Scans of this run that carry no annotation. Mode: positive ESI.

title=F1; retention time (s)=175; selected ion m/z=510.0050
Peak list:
(236.9518,15) (246.9262,14) (251.1333,16) (257.2783,18) (325.7871,14)
(376.8415,4) (386.9831,12) (393.0152,27) (395.9922,19) (424.8239,20)
(430.8431,11) (438.6869,15) (440.7921,10) (445.9205,16) (451.4926,19)
(454.0357,18) (456.8411,22) (460.8054,12) (462.8501,5) (462.9717,5)
(464.9911,11) (467.3261,11) (471.3163,22) (473.2935,24) (480.4743,7)
(486.9452,21) (491.4858,6) (497.3215,15) (497.5896,8) (498.4864,50)
(498.5440,18) (498.7639,10) (498.9929,12) (499.1555,14) (507.4952,100)
(507.9936,20)
//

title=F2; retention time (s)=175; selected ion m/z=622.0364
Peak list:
(186.9589,50) (203.9921,76) (227.9183,51) (232.9650,94) (246.2060,17)
(254.9172,62) (289.9476,28) (291.9433,43) (299.9245,100) (356.3205,43)
(372.2014,45) (373.9670,72) (386.9098,18) (392.8388,60) (392.9699,23)
(395.9670,39) (428.8383,61) (429.3347,86) (430.8180,46) (430.8628,43)
(430.9821,74) (440.1459,65) (440.7534,73) (451.4733,100) (472.7956,62)
(475.3378,62) (479.9986,31) (497.8051,46) (537.1321,77) (540.0042,87)
(541.0037,43) (545.2625,84) (546.7667,50) (558.0007,40) (606.9140,60)
(619.2590,48)
//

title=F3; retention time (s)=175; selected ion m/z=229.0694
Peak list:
(90.9781,14) (204.9455,9) (211.9906,10) (229.0698,100)
//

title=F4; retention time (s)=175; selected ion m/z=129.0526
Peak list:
(96.0153,65) (129.0527,100)
//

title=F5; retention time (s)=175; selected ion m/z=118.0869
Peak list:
(82.0124,13) (90.9457,11) (118.0871,100)
//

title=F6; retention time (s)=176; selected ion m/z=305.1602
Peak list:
(229.0014,56) (278.9414,69) (281.9127,100) (281.9442,79) (288.1162,57)
(290.2727,93) (301.9188,48)
//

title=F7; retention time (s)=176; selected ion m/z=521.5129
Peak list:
(239.1007,20) (264.9088,16) (277.1762,19) (299.0615,18) (310.9130,16)
(349.9044,20) (355.8661,16) (381.8451,25) (386.9900,17) (408.9911,13)
(422.3654,25) (426.3663,15) (429.4789,12) (431.3053,19) (433.3077,15)
(442.4810,14) (453.9535,30) (460.4455,16) (467.8573,20) (480.4848,15)
(484.8442,14) (487.8126,17) (489.5001,17) (490.8304,15) (492.4376,14)
(498.4965,40) (498.9970,17) (499.9993,19) (506.6564,13) (507.4567,20)
(507.5005,100) (507.9905,19) (509.9520,17) (514.7876,21) (516.5242,19)
(518.9949,12)
//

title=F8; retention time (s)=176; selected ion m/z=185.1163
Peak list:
(105.0345,11) (133.9832,11) (149.0935,2) (161.9747,6) (175.0824,11)
(185.1148,100)
//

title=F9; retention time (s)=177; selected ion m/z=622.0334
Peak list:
(161.0628,10) (217.9011,13) (274.8782,10) (280.9269,9) (289.9446,9)
(334.8527,13) (352.9313,7) (352.9532,9) (353.9720,5) (390.8527,11)
(394.9570,8) (414.9721,9) (427.2921,9) (433.4442,12) (435.4192,11)
(438.8211,5) (440.8958,3) (462.7931,10) (487.0545,8) (493.9953,7)
(498.8072,13) (512.0178,3) (516.5662,17) (540.0182,7) (542.7800,15)
(565.7650,6) (566.8375,2) (573.0691,6) (587.4969,10) (593.9468,7)
(622.0299,100)
//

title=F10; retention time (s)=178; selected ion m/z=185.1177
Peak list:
(78.9742,19) (127.0708,21) (157.1103,21) (163.9860,22) (172.9682,25)
(185.1164,100)
//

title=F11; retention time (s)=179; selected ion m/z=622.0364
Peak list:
(228.9059,75) (250.9055,58) (261.9546,58) (263.0074,56) (269.9356,64)
(272.9354,61) (292.9398,49) (303.8297,46) (321.8381,81) (331.9624,73)
(351.9766,49) (352.3301,39) (369.8156,100) (369.8504,62) (391.9678,60)
(392.8412,49) (393.8376,62) (393.9736,89) (449.3610,71) (460.2300,62)
(475.9813,76) (477.9837,50) (483.8763,48) (507.5076,100) (520.1514,86)
(522.9903,42) (526.8126,88) (540.0355,86) (555.2910,47) (555.7650,49)
(558.0458,50) (561.1649,61) (561.8868,58) (575.5325,86) (605.3665,47)
(606.8566,46)
//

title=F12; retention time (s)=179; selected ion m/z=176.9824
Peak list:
(125.0044,17) (133.9809,27) (141.9506,15) (158.9990,15) (176.9818,100)
//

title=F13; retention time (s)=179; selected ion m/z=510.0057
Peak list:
(200.0692,8) (229.9415,6) (244.9319,6) (257.9326,8) (314.8316,8)
(333.0870,8) (354.8790,9) (358.8198,6) (358.9032,6) (381.7776,14)
(395.4857,20) (395.9039,7) (398.8431,11) (426.2715,6) (428.8339,7)
(433.9238,5) (440.5318,12) (444.8473,6) (452.5056,11) (453.9458,10)
(466.3494,7) (470.8171,7) (470.9866,7) (472.4842,7) (472.9480,4)
(488.9479,9) (490.0232,9) (494.8727,6) (497.3268,10) (498.4942,27)
(499.0014,13) (499.5120,12) (502.0052,11) (503.3065,6) (507.5001,100)
(508.0039,22)
//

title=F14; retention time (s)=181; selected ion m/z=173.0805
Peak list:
(131.9292,11) (133.9793,37) (135.9688,14) (140.0663,22) (167.9488,18)
(173.0800,100)
//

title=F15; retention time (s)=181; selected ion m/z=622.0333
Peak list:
(266.9301,7) (289.9352,11) (290.9265,8) (297.0610,8) (309.9412,11)
(332.9992,8) (336.8164,3) (343.0695,11) (368.9123,9) (371.9665,7)
(372.8503,13) (382.0471,9) (393.9785,14) (421.2844,14) (424.4849,12)
(428.8721,12) (436.8989,10) (455.9755,8) (456.0357,2) (500.4610,13)
(504.8052,12) (510.9341,10) (539.9958,26) (558.0266,13) (570.6952,2)
(572.7247,2) (586.8093,6) (592.7492,2) (605.3315,6) (619.8536,12)
(622.0374,100)
//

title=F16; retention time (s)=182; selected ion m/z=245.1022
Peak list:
(209.0309,11) (245.0983,100)
//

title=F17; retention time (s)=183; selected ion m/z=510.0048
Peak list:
(95.0069,67) (201.0710,58) (238.9639,96) (242.9046,88) (256.9608,54)
(320.9755,98) (330.9692,57) (339.9380,30) (356.8460,75) (377.0211,80)
(380.9633,56) (390.8110,75) (406.3903,93) (406.8189,91) (426.0785,36)
(431.7922,49) (433.9477,67) (447.8691,52) (455.8530,72) (459.0792,32)
(466.8844,47) (478.8772,85) (481.3321,100) (498.5129,60) (507.4811,85)
(507.5328,90)
//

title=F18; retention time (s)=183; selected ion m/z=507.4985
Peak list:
(230.1053,30) (247.9348,17) (248.9458,20) (292.8980,25) (296.9010,18)
(311.8662,27) (320.9174,40) (332.9669,19) (333.0219,4) (353.8573,19)
(354.8503,18) (357.0385,5) (373.0428,18) (388.8947,14) (392.9505,5)
(394.8438,24) (406.8181,23) (406.9272,29) (414.8334,37) (439.1465,30)
(442.8416,16) (446.8635,28) (447.8708,16) (448.8487,13) (450.4178,33)
(451.4971,44) (470.7863,4) (470.8423,20) (480.8832,37) (482.8918,22)
(490.8104,22) (497.4934,37) (498.9937,39) (507.4948,100)
//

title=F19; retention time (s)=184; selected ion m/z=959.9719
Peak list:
(198.8547,3) (542.7498,6) (645.7495,13) (661.7842,4) (791.2646,8)
(899.1495,5) (900.1815,12) (921.3900,7) (921.9817,6) (952.7324,2)
(957.9982,11) (959.9706,100)
//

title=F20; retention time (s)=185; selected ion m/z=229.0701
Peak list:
(204.9399,34) (209.9557,100) (210.1589,41)
//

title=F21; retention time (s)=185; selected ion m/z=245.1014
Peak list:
(125.0618,8) (245.0999,100)
//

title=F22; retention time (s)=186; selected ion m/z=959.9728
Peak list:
(374.8889,16) (429.9127,10) (642.6578,8) (672.5845,9) (699.6746,16)
(747.4749,16) (770.6907,14) (796.2041,18) (817.6562,6) (844.6403,11)
(875.5835,12) (884.8668,9) (902.3010,11) (912.9156,8) (952.2377,2)
(958.0144,3) (959.9652,100)
//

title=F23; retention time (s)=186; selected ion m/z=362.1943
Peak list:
(164.1534,15) (166.0963,19) (302.8901,13) (311.8765,28) (316.8939,8)
(318.8390,9) (327.9417,14) (345.2589,16) (347.9684,23) (348.9000,13)
(349.9874,18) (362.1912,100)
//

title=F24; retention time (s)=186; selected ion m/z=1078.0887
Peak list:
(157.0486,45) (157.0841,100) (157.9236,4) (158.0877,25) (528.3148,5)
(764.7197,8) (841.9525,7) (850.8779,3) (908.8344,4) (919.1129,4)
(935.7135,3) (943.9620,8) (944.0124,4) (945.0057,2) (953.9265,3)
(994.5598,3) (1004.8575,4) (1034.5724,5) (1061.3253,3)
//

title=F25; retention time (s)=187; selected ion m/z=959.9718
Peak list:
(245.9324,13) (342.9043,11) (357.9189,16) (418.3752,15) (430.8117,18)
(514.7506,10) (545.7653,11) (565.7281,8) (629.1973,12) (657.3874,10)
(658.9680,8) (698.4910,18) (770.6707,7) (784.2144,18) (860.9429,10)
(881.9629,9) (902.0245,4) (912.7147,6) (940.9987,11) (957.9743,9)
(958.0436,9) (959.9702,100)
//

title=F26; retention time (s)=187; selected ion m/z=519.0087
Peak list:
(202.0727,31) (228.9274,17) (229.9302,33) (306.8609,23) (320.9092,12)
(321.9277,20) (322.9385,30) (323.2297,16) (330.9650,30) (340.8879,30)
(363.2439,12) (390.9781,33) (392.8238,17) (395.8879,11) (402.9410,16)
(432.9269,7) (435.8995,15) (449.4079,42) (459.3339,17) (460.8365,16)
(460.9537,14) (463.0131,14) (475.8013,21) (479.3041,11) (498.4456,28)
(498.5061,79) (498.9919,23) (500.5424,9) (503.1171,36) (507.5001,100)
(508.0063,19) (509.9983,31) (516.9943,22) (517.1893,31) (517.2985,11)
//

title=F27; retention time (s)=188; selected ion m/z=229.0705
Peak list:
(82.0266,32) (153.0319,17) (186.9418,20) (191.9439,17) (202.0492,32)
(209.9521,15) (211.9903,27) (229.0694,100)
//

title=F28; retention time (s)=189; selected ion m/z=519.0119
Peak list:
(197.0671,14) (212.9241,20) (229.9226,15) (250.9104,31) (256.9659,14)
(321.9114,23) (329.6871,17) (332.9175,10) (334.9707,21) (336.3196,4)
(339.8751,31) (346.9112,19) (360.9435,17) (374.8608,30) (386.4757,40)
(392.8966,44) (395.4552,19) (408.8560,19) (424.4752,23) (425.8448,13)
(432.7281,28) (433.9412,29) (449.8086,20) (457.2852,31) (458.3306,6)
(472.1189,8) (488.4386,35) (498.5026,26) (498.7946,7) (501.7984,27)
(502.5758,22) (507.4942,100) (516.5040,32)
//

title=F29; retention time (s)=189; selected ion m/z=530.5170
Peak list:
(89.0571,19) (282.8445,26) (318.8676,19) (350.9188,22) (373.9737,9)
(375.0603,22) (377.8563,18) (377.9202,5) (408.3192,24) (426.8285,16)
(434.9500,12) (439.7716,8) (452.1013,5) (454.0086,22) (455.2021,8)
(455.8203,5) (456.8766,3) (457.2829,15) (458.4494,38) (458.8245,19)
(473.7929,10) (507.4947,100) (527.2457,18)
//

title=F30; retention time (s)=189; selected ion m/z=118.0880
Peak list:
(100.0231,35) (106.4982,16) (107.1651,3) (118.0867,100)
//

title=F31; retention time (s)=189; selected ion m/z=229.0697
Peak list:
(152.9444,24) (153.1091,27) (179.9730,21) (191.1254,25) (206.9459,24)
(209.9459,21) (211.9574,15) (229.0682,100)
//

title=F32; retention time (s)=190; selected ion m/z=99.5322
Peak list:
(79.0183,50) (96.0074,25) (97.0278,100)
//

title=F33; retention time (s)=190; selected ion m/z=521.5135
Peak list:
(171.0031,32) (186.9868,35) (228.9165,27) (238.9585,23) (265.9430,32)
(297.9291,15) (328.8727,39) (329.3705,31) (330.9641,28) (335.8223,51)
(360.8418,42) (375.8355,22) (376.8321,26) (387.0836,24) (387.2984,52)
(390.8234,18) (395.4833,41) (404.4939,41) (414.2561,27) (428.8469,25)
(433.9111,25) (442.4852,54) (452.7928,32) (457.3267,17) (459.3241,24)
(481.0179,30) (484.9142,29) (486.8443,17) (489.4952,60) (498.4819,40)
(499.4861,24) (507.5043,100) (508.0058,23) (508.5104,41) (509.5027,25)
(510.4944,17)
//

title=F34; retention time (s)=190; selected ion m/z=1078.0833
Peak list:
(157.0455,47) (157.0838,100) (157.1075,15) (158.0478,6) (158.0881,14)
(158.1357,4) (457.8981,2) (522.7271,4) (570.8360,4) (791.2559,3)
(811.8266,3) (902.7696,3) (903.7290,4) (907.6205,4) (943.9900,4)
(945.0121,4) (950.2965,5) (961.1671,8) (1022.5411,4) (1026.6416,2)
//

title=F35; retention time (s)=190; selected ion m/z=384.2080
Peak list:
(133.0863,44) (245.1412,12) (296.8478,9) (307.8991,28) (308.9060,22)
(330.3934,25) (333.8620,18) (343.0986,27) (348.4288,7) (360.9431,21)
(368.8804,36) (384.2057,100)
//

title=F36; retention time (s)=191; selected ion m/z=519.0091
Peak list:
(150.9659,12) (207.0247,9) (208.1313,11) (277.9245,10) (295.7939,12)
(314.9113,5) (319.9302,12) (329.8976,13) (336.8760,12) (342.9101,5)
(372.8721,9) (378.8541,10) (379.8469,16) (388.8707,13) (391.9342,9)
(392.8168,14) (395.4839,22) (399.9819,11) (415.9147,11) (421.9829,10)
(429.4817,11) (432.3153,10) (433.5025,10) (437.7890,13) (480.3442,17)
(498.4893,46) (499.4956,15) (500.9954,4) (501.2111,6) (507.5033,100)
(507.9883,15) (508.8162,9) (509.9199,12) (511.0089,11) (516.5052,17)
(517.2956,7)
//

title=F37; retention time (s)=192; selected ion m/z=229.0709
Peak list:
(105.0360,100) (182.0765,77) (194.9074,63) (204.9341,31) (211.9843,48)
//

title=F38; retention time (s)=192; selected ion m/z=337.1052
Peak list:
(130.1064,76) (151.0997,87) (224.8987,74) (231.0479,72) (238.9250,40)
(260.8819,69) (274.8973,100) (277.9099,38) (289.8792,67) (294.1876,39)
(310.8832,54) (321.8861,70)
//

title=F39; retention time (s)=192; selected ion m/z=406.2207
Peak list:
(84.9772,10) (133.0840,6) (175.1304,4) (196.0789,2) (212.9521,7)
(249.0524,5) (254.8693,3) (259.1031,2) (311.8933,8) (332.8617,12)
(336.8710,8) (336.8968,8) (338.8734,4) (347.2181,3) (349.1739,5)
(350.3514,4) (353.8663,5) (362.9187,4) (368.8698,13) (369.8833,6)
(370.8863,6) (388.8943,11) (396.2598,2) (403.7099,11) (403.7568,3)
(404.2374,3) (406.2168,100)
//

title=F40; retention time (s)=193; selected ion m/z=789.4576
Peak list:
(245.1177,18) (312.8857,19) (425.9298,17) (482.2831,19) (498.7736,12)
(536.8214,11) (539.8829,13) (548.7996,29) (615.2711,12) (621.7433,14)
(645.7682,23) (655.8444,25) (670.8386,22) (745.8134,14) (785.5174,9)
(786.4952,11) (789.4471,100)
//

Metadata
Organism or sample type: Homo sapiens
Acquired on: maXis
Preparation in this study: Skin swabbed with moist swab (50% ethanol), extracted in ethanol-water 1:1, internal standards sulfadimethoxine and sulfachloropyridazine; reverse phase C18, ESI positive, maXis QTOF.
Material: facial skin swab
Method: C18 reverse phase, ESI positive, maXis
Extract: ethanol-water 1:1
Clinical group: healthy
Project: Shiseido skin samples
